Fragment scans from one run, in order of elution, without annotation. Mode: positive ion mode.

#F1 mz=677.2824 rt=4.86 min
mz = np.array([204.0656,259.1090,271.0612,301.0700,301.1184,302.0760,302.1217,309.1228,319.1286,320.1322,337.1385])
I = np.array([15.1,10.1,11.1,38.0,73.7,6.2,12.8,5.7,100.0,22.9,15.1])

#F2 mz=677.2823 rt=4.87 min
mz = np.array([204.0632,259.1092,271.0599,301.0700,301.1178,302.0734,319.1286,320.1339])
I = np.array([4.1,5.2,6.1,100.0,23.3,15.6,31.0,7.2])

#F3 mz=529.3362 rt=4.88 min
mz = np.array([109.1001,147.0438,163.0362,203.0503,301.0729,347.2572,349.2687,350.2686,357.1859,527.2091,527.2471,527.3191,529.3350])
I = np.array([2.3,5.2,6.6,8.3,7.4,5.6,15.7,2.3,2.6,2.4,2.9,23.3,100.0])

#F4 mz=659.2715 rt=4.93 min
mz = np.array([204.0660,243.1131,285.1224,286.1258,301.0706,302.0740,303.1334])
I = np.array([12.4,7.5,39.7,6.4,100.0,9.3,22.2])

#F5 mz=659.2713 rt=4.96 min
mz = np.array([204.0645,285.1227,301.0708,302.0745,303.1343])
I = np.array([4.9,15.3,100.0,10.6,8.7])

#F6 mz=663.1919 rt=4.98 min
mz = np.array([271.0581,301.0704,302.0726,622.0277])
I = np.array([4.0,100.0,18.2,11.7])

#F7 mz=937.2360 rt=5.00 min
mz = np.array([271.0593,272.0617,287.0869,301.0682,355.0796,433.1161,433.1510,499.1181,517.1310,519.1199,527.3365,535.1370,805.2010,806.1931,933.4327,934.4333])
I = np.array([100.0,25.8,9.7,8.2,7.1,9.1,8.7,7.1,11.8,9.9,5.2,7.3,20.0,9.1,9.5,7.1])

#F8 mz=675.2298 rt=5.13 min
mz = np.array([97.0277,147.0453,271.0602,272.0653,301.0706])
I = np.array([5.2,4.3,100.0,14.2,20.5])

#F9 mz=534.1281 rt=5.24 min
mz = np.array([147.0436,148.0465,351.1069,373.0898])
I = np.array([100.0,8.4,13.1,23.1])

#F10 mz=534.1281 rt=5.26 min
mz = np.array([147.0436,148.0473,291.0844,351.1081,373.0894,374.0943])
I = np.array([100.0,9.0,4.2,12.6,26.0,4.0])

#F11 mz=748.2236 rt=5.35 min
mz = np.array([184.0746,271.0603,272.0624])
I = np.array([41.1,100.0,17.7])

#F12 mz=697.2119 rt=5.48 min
mz = np.array([147.0435,184.0726,255.1248,271.0612,272.0593,273.1359,293.0467,295.1134,327.0168,345.0319,363.0344,427.0886,427.1585,428.1602,461.1330,467.0998,563.1240,565.1741,581.1324,694.3456,695.3515,697.2108])
I = np.array([2.6,8.3,2.7,13.0,3.7,2.1,7.1,3.9,4.5,5.9,2.4,2.2,19.8,5.1,4.2,2.1,4.4,4.6,2.9,2.1,13.2,100.0])

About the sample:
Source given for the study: food metagenome
Mass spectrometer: maXis
Preparation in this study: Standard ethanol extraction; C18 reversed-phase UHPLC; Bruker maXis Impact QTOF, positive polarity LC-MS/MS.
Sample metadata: extract: ethanol; method: C18 RP-UHPLC, positive mode, maXis Impact; material: dried parsley
Study: GFOP - Food - Plate20 fruit/veg
MassIVE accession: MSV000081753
